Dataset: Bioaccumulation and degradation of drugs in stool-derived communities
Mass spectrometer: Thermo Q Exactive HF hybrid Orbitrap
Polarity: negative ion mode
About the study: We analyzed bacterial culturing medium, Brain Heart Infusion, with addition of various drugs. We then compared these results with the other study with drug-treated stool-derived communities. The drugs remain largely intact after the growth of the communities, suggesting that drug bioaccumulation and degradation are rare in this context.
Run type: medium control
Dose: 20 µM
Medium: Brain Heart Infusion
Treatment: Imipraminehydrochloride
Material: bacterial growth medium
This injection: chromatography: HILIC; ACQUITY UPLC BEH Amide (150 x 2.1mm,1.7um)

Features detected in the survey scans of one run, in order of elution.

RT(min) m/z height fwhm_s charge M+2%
0.62 171.027 3.3e5 3 - -
0.62 78.985 3.2e5 4 - -
0.62 240.086 2.6e5 4 - -
0.62 180.030 2.5e5 4 - -
0.62 451.293 2.4e5 6 - -
0.62 212.038 2.3e5 5 - -
0.62 185.962 1.7e5 2 - -
0.62 345.203 1.7e5 3 - -
0.62 286.141 1.4e5 6 - -
0.63 288.109 2.4e5 3 - -
0.63 371.144 2.0e5 6 - -
0.63 111.957 1.8e5 5 - -
0.63 125.024 4.4e5 5 - -
0.63 445.194 1.9e5 3 - -
0.63 286.091 1.8e5 5 - -
0.63 112.971 1.6e5 7 - -
0.64 189.858 1.1e6 7 - -
0.64 139.051 8.3e5 4 - -
0.64 178.965 3.1e5 3 - -
0.64 172.055 2.6e5 5 - -
0.64 257.076 2.2e5 3 - -
0.64 404.105 1.8e5 7 - -
0.64 139.039 1.7e5 6 - -
0.64 143.864 1.4e5 7 - -
0.65 144.045 8.3e5 5 - -
0.65 334.162 5.2e5 5 - -
0.65 235.093 3.6e5 3 - -
0.65 352.009 2.9e5 3 - -
0.65 349.137 2.6e5 3 - -
0.65 394.141 1.9e5 7 - -
0.66 320.146 1.2e6 3 - -
0.66 366.152 4.0e5 6 - -
0.66 411.131 3.5e5 6 - -
0.66 172.141 1.5e5 2 - -
0.66 159.049 1.5e5 9 - -
0.66 207.918 6.1e5 5 - -
0.66 208.856 2.1e5 8 - -
0.66 241.971 1.6e5 4 - -
0.66 265.847 1.4e5 5 - -
0.67 131.034 1.1e6 3 - -
0.67 145.050 9.6e5 3 - -
0.67 195.935 5.6e5 5 - -
0.67 263.850 3.4e5 5 - -
0.67 195.953 3.3e5 5 - -
0.67 191.855 1.8e5 6 - -
0.67 364.173 1.6e5 4 - -
0.67 231.943 1.5e5 4 - -
0.67 334.126 1.4e5 5 - -
0.68 290.869 8.8e5 4 - -
0.68 224.909 5.8e5 5 - -
0.68 102.985 5.6e5 4 - -
0.68 245.895 5.0e5 5 - -
0.68 306.131 4.2e5 7 - -
0.68 240.902 3.0e5 5 - -
0.68 170.884 2.9e5 5 - -
0.68 141.867 2.1e5 6 - -
0.68 141.055 2.0e5 3 - -
0.68 255.822 1.7e5 5 - -
0.68 163.928 1.7e5 5 - -
0.68 320.110 4.4e5 6 - -
0.68 103.919 3.3e5 5 - -
0.68 186.897 3.3e5 5 - -
0.68 184.007 2.2e5 8 - -
0.68 337.957 1.7e5 3 - -
0.68 129.975 1.6e5 5 - -
0.68 210.854 1.5e5 7 - -
0.69 239.904 1.2e6 5 - -
0.69 124.040 1.2e6 5 1 -
0.69 248.922 1.2e6 6 - -
0.69 114.055 1.0e6 8 - -
0.69 168.886 9.9e5 5 - -
0.69 212.884 6.3e5 5 - -
0.69 264.088 5.4e5 5 1 -
0.69 122.893 3.2e5 5 - -
0.69 121.076 2.9e5 3 - -
0.69 292.896 2.6e5 4 - -
0.69 388.136 2.3e5 5 - -
0.69 149.912 2.0e5 4 - -
0.69 351.918 2.0e5 5 - -
0.69 60.475 1.7e5 5 - -
0.69 60.474 1.6e5 5 - -
0.69 308.967 1.5e5 5 - -
0.69 193.910 1.3e5 3 - -
0.70 239.067 1.3e6 2 1 -
0.70 149.027 9.8e5 6 - -
0.70 337.993 5.6e5 4 - -
0.70 232.028 4.1e5 5 - -
0.70 272.093 3.2e5 9 - -
0.70 213.916 2.6e5 5 - -
0.70 257.819 2.3e5 5 - -
0.70 167.931 2.0e5 7 - -
0.70 215.881 1.8e5 5 - -
0.70 368.146 1.7e5 4 - -
0.70 293.097 1.6e5 7 - -
0.70 316.102 1.6e5 8 - -
0.70 303.027 1.3e5 4 - -
0.70 419.215 1.3e5 5 - -
0.70 221.078 4.0e5 4 - -
0.70 153.019 3.4e5 3 - -
0.70 349.115 2.8e5 5 - -
0.70 179.001 1.9e5 10 - -
0.70 278.068 1.7e5 5 - -
0.71 265.104 1.0e6 5 - -
0.71 190.050 7.2e5 4 - -
0.71 175.061 5.7e5 8 - -
0.71 126.055 2.9e5 4 - -
0.71 209.004 2.8e5 21 - -
0.71 162.939 2.2e5 6 - -
0.71 272.075 2.1e5 3 - -
0.71 207.062 1.9e5 2 - -
0.71 243.060 1.7e5 5 - -
0.71 111.007 1.5e5 4 - -
0.71 360.141 1.4e5 4 - -
0.71 253.047 1.4e5 5 - -
0.71 448.184 1.4e5 5 - -
0.72 375.189 7.2e5 6 1 -
0.72 168.041 5.4e5 3 - -
0.72 269.078 3.3e5 4 - -
0.72 171.946 2.5e5 3 - -
0.72 102.055 2.1e5 3 - -
0.72 349.902 2.1e5 3 - -
0.72 362.157 2.1e5 5 - -
0.72 290.009 2.0e5 4 - -
0.72 385.993 1.8e5 5 - -
0.72 100.076 1.7e5 2 - -
0.72 103.020 1.6e5 4 - -
0.72 256.065 1.6e5 7 - -
0.72 174.002 1.6e5 2 - -
0.73 187.042 1.3e6 3 - -
0.73 188.949 1.2e6 3 - -
0.73 128.017 7.9e5 5 - -
0.73 157.011 5.6e5 3 - -
0.73 186.045 4.0e5 2 - -
0.73 405.199 3.2e5 4 - -
0.73 352.119 2.0e5 7 - -
0.73 280.130 2.0e5 6 - -
0.73 255.062 1.9e5 5 - -
0.73 417.199 1.9e5 3 - -
0.73 232.975 1.8e5 2 - -
0.73 299.089 1.8e5 3 - -
0.73 254.013 1.6e5 3 - -
0.73 233.947 1.5e5 2 - -
0.73 63.992 1.5e5 7 - -
0.73 343.126 1.4e5 3 - -
0.73 368.219 1.4e5 10 - -
0.73 209.066 4.6e5 3 - -
0.73 292.115 4.0e5 3 - -
0.73 227.140 2.3e5 7 - -
0.73 112.040 2.3e5 5 - -
0.73 170.045 2.1e5 9 - -
0.73 306.094 2.0e5 5 - -
0.73 144.959 2.0e5 3 - -
0.73 111.008 1.7e5 3 - -
0.73 197.093 1.7e5 7 - -
0.73 207.008 1.5e5 10 - -
0.73 278.125 1.4e5 2 - -
0.73 590.247 1.3e5 5 - -
0.74 218.013 8.9e5 3 - -
0.74 216.056 6.4e5 3 - -
0.74 125.035 5.7e5 4 - -
0.74 320.074 3.3e5 4 - -
0.74 297.145 1.5e5 6 - -
0.75 175.097 4.4e5 3 - -
0.75 184.097 4.0e5 4 - -
0.75 268.060 2.9e5 4 - -
0.75 231.068 1.3e5 3 - -
0.75 205.029 1.3e5 15 - -
0.75 119.034 1.5e6 4 - -
0.75 246.067 8.8e5 3 - -
0.75 130.058 7.2e5 5 - -
0.75 250.072 7.2e5 5 1 -
0.75 527.252 5.2e5 4 1 -
0.75 71.013 5.0e5 4 - -
0.75 243.099 3.6e5 8 - -
0.75 152.035 3.2e5 7 - -
0.75 286.120 3.2e5 6 - -
0.75 155.011 3.1e5 4 - -
0.75 342.172 3.0e5 3 - -
0.75 332.125 2.7e5 6 - -
0.75 291.200 2.0e5 8 - -
0.75 385.188 1.5e5 5 - -
0.75 99.008 1.4e5 7 - -
0.75 83.013 1.4e5 3 - -
0.75 259.130 1.3e5 6 - -
0.76 163.039 1.4e6 5 1 -
0.76 94.994 1.1e6 3 - -
0.76 303.125 3.6e5 3 - -
0.76 147.026 3.2e5 4 - -
0.76 113.006 2.6e5 6 - -
0.76 190.017 2.5e5 6 - -
0.76 277.184 2.5e5 3 - -
0.76 289.141 2.1e5 6 - -
0.76 183.094 1.8e5 4 - -
0.77 180.066 8.6e5 22 - -
0.77 245.093 6.5e5 4 - -
0.77 290.034 4.3e5 4 - -
0.77 411.103 3.4e5 4 - -
0.77 237.041 2.8e5 5 - -
0.77 159.007 2.8e5 10 - -
0.77 91.054 2.2e5 4 - -
0.77 386.198 2.1e5 3 - -
0.77 145.031 1.6e5 4 - -
0.77 199.108 1.3e5 7 - -
0.77 87.044 8.7e5 3 - -
0.77 250.109 8.1e5 4 1 -
0.77 216.930 3.6e5 3 - -
0.77 496.283 2.8e5 4 - -
0.77 184.079 2.6e5 5 - -
0.77 132.867 2.3e5 8 - -
0.77 289.074 1.3e5 3 - -
0.78 174.077 1.4e6 3 1 -
0.78 253.002 1.2e6 3 1 -
0.78 303.083 2.6e5 7 - -
0.78 173.056 2.4e5 2 - -
0.78 221.012 1.5e5 9 - -
0.78 371.016 1.3e5 8 - -
0.79 255.135 5.3e5 6 - -
0.79 358.168 2.5e5 3 - -
0.79 348.170 1.5e5 3 - -
0.79 213.124 1.4e5 4 - -
0.80 153.041 6.7e5 4 - -
0.80 201.088 6.2e5 5 - -
0.80 208.061 3.5e5 7 - -
0.80 283.007 3.2e5 4 - -
0.80 317.125 2.6e5 4 - -
0.80 214.072 2.5e5 5 - -
0.80 195.077 2.3e5 5 - -
0.80 345.135 1.7e5 4 - -
0.80 293.055 1.5e5 5 - -
0.80 289.121 1.3e5 11 - -
0.80 376.156 1.0e6 3 1 -
0.80 329.013 7.1e5 5 1 -
0.80 232.119 6.6e5 2 - -
0.80 219.059 6.1e5 4 - -
0.80 362.141 5.2e5 2 1 -
0.80 156.030 3.9e5 2 - -
0.80 366.166 3.6e5 4 - -
0.80 297.075 3.5e5 4 - -
0.80 189.040 3.4e5 5 - -
0.80 324.010 3.1e5 6 - -
0.80 467.097 2.9e5 3 - -
0.80 184.080 2.9e5 3 - -
0.80 420.182 2.7e5 3 - -
0.80 509.210 2.6e5 2 - -
0.80 274.093 2.4e5 5 - -
0.80 246.078 2.3e5 8 - -
0.80 394.198 2.3e5 4 - -
0.80 154.050 2.2e5 8 - -
0.80 221.056 2.2e5 3 - -
0.80 183.780 2.2e5 3 - -
0.80 427.225 2.1e5 3 - -
0.80 439.224 1.7e5 2 - -
0.80 354.082 1.7e5 3 - -
0.80 308.955 1.6e5 4 - -
0.80 154.087 1.6e5 4 - -
0.80 439.257 1.5e5 9 - -
0.80 281.115 1.4e5 6 - -
0.81 309.101 1.2e6 3 - -
0.81 301.141 9.7e5 4 - -
0.81 374.144 9.0e5 4 1 -
0.81 389.154 8.3e5 3 - -
0.81 295.110 7.4e5 2 - -
0.81 251.070 5.7e5 6 - -
0.81 138.055 3.4e5 13 - -
0.81 102.019 3.2e5 5 - -
0.81 266.115 3.1e5 3 - -
0.81 232.028 3.0e5 2 - -
0.81 413.210 2.9e5 3 - -
0.81 157.014 2.8e5 3 - -
0.81 157.050 2.7e5 3 - -
0.81 233.012 2.6e5 5 - -
0.81 260.078 2.5e5 6 - -
0.81 441.168 2.4e5 4 - -
0.81 370.016 2.4e5 6 - -
0.81 229.083 2.3e5 5 - -
0.81 372.183 2.0e5 3 - -
0.81 182.388 1.8e5 3 - -
0.81 189.096 1.8e5 5 - -
0.81 185.045 1.5e5 8 - -
0.81 193.054 1.5e5 6 - -
0.81 150.055 1.4e5 5 - -
0.81 213.022 1.3e5 7 - -
0.81 267.044 1.3e5 4 - -
0.82 480.172 8.6e5 3 1 -
0.82 331.156 8.0e5 2 1 -
0.82 328.157 5.0e5 3 - -
0.82 197.056 4.0e5 2 - -
0.82 257.078 3.5e5 4 - -
0.82 491.251 2.5e5 4 - -
0.82 169.017 2.4e5 3 - -
0.82 179.038 2.2e5 5 - -
0.82 171.029 2.0e5 5 - -
0.82 196.097 2.0e5 4 - -
0.82 187.061 1.8e5 2 - -
0.82 94.029 1.6e5 4 - -
0.82 335.126 1.6e5 8 - -
0.82 232.081 1.5e5 8 - -
0.82 216.087 1.5e6 7 1 -
0.82 84.950 1.0e6 8 - -
0.82 151.006 8.9e5 4 - -
0.82 243.135 8.8e5 4 - -
0.82 389.052 6.6e5 6 - -
0.82 194.045 6.4e5 4 - -
0.82 357.167 5.4e5 4 - -
0.82 248.060 4.2e5 4 - -
0.82 410.210 4.0e5 2 - -
0.82 256.950 3.2e5 3 - -
0.82 269.151 3.2e5 4 - -
0.82 325.140 3.2e5 6 - -
0.82 227.089 2.6e5 4 - -
0.82 315.922 2.6e5 2 - -
0.82 218.997 2.3e5 4 - -
0.82 290.107 2.1e5 5 - -
0.82 240.088 2.1e5 5 - -
0.82 299.016 2.1e5 13 - -
0.82 285.146 2.0e5 2 - -
0.82 304.048 2.0e5 5 - -
0.82 316.120 2.0e5 4 - -
0.82 179.034 2.0e5 7 - -
0.82 228.088 1.8e5 10 - -
0.82 72.775 1.7e5 3 - -
0.82 72.774 1.7e5 4 - -
0.82 173.002 1.7e5 5 - -
0.82 152.071 1.5e5 8 - -
0.82 172.991 1.4e5 4 - -
0.82 283.021 1.3e5 10 - -
0.83 112.016 6.8e5 3 - -
0.83 254.067 6.7e5 3 - -
0.83 257.067 4.5e5 6 - -
0.83 425.209 4.4e5 4 - -
0.83 182.028 3.9e5 8 - -
0.83 246.991 3.8e5 2 - -
0.83 200.056 3.5e5 4 - -
0.83 424.225 3.0e5 2 - -
0.83 226.018 2.7e5 7 - -
0.83 168.066 2.5e5 7 - -
0.83 334.056 2.4e5 5 - -
0.83 282.019 2.4e5 2 - -
0.83 444.156 2.3e5 2 - -
0.83 212.056 2.2e5 2 - -
0.83 215.053 1.9e5 3 - -
0.83 274.130 1.9e5 9 - -
0.83 467.081 1.8e5 3 - -
0.83 302.144 1.7e5 5 - -
0.83 249.019 1.6e5 4 - -
0.83 321.146 1.6e5 2 - -
0.83 144.943 1.4e5 4 - -
0.83 272.114 1.3e5 8 - -
0.83 252.037 1.3e5 5 - -
0.83 253.050 1.3e5 4 - -
0.83 237.979 1.3e5 3 - -
0.84 342.204 1.4e6 5 1 -
0.84 231.077 1.1e6 4 - -
0.84 283.130 8.4e5 6 1 -
0.84 425.173 6.3e5 2 - -
0.84 182.045 6.1e5 7 - -
0.84 173.062 4.4e5 5 - -
0.84 142.050 4.2e5 14 - -
0.84 288.109 3.9e5 5 - -
0.84 303.099 3.2e5 6 - -
0.84 276.112 3.2e5 8 - -
0.84 247.109 2.9e5 4 - -
0.84 148.043 2.8e5 13 - -
0.84 303.131 2.2e5 2 - -
0.84 456.194 2.0e5 3 - -
0.84 340.188 1.9e5 9 - -
0.84 297.109 1.7e5 2 - -
0.84 299.161 1.4e5 7 - -
0.84 227.104 1.4e5 8 - -
0.84 349.013 1.4e5 14 - -
0.84 265.096 1.3e5 3 - -
0.84 134.865 1.3e5 13 - -
0.84 332.059 6.8e5 5 - -
0.84 186.077 4.3e5 7 - -
0.84 355.207 2.5e5 7 - -
0.84 149.024 2.3e5 5 - -
0.84 173.926 2.0e5 5 - -
0.84 155.001 1.7e5 5 - -
0.84 234.061 1.4e5 3 - -
0.84 85.029 1.4e5 6 - -
0.85 215.067 2.9e5 3 - -
0.85 119.036 2.1e5 2 - -
0.85 199.072 2.0e5 7 - -
0.85 432.145 2.0e5 2 - -
0.85 239.997 1.8e5 7 - -
0.85 129.038 1.5e5 7 - -
0.85 246.044 1.4e5 5 - -
0.86 325.119 1.1e6 6 1 -
0.86 277.060 8.2e5 6 - -
0.86 253.083 4.8e5 4 - -
0.86 129.019 4.1e5 4 - -
0.86 237.088 2.4e5 3 - -
0.86 143.045 2.3e5 5 - -
0.86 487.144 1.5e5 3 - -
0.86 359.078 1.3e5 6 - -
0.86 272.125 8.7e5 4 1 -
0.86 134.046 8.5e5 5 - -
0.86 114.019 6.8e5 5 - -
0.86 296.082 4.1e5 5 - -
0.86 304.079 3.3e5 6 - -
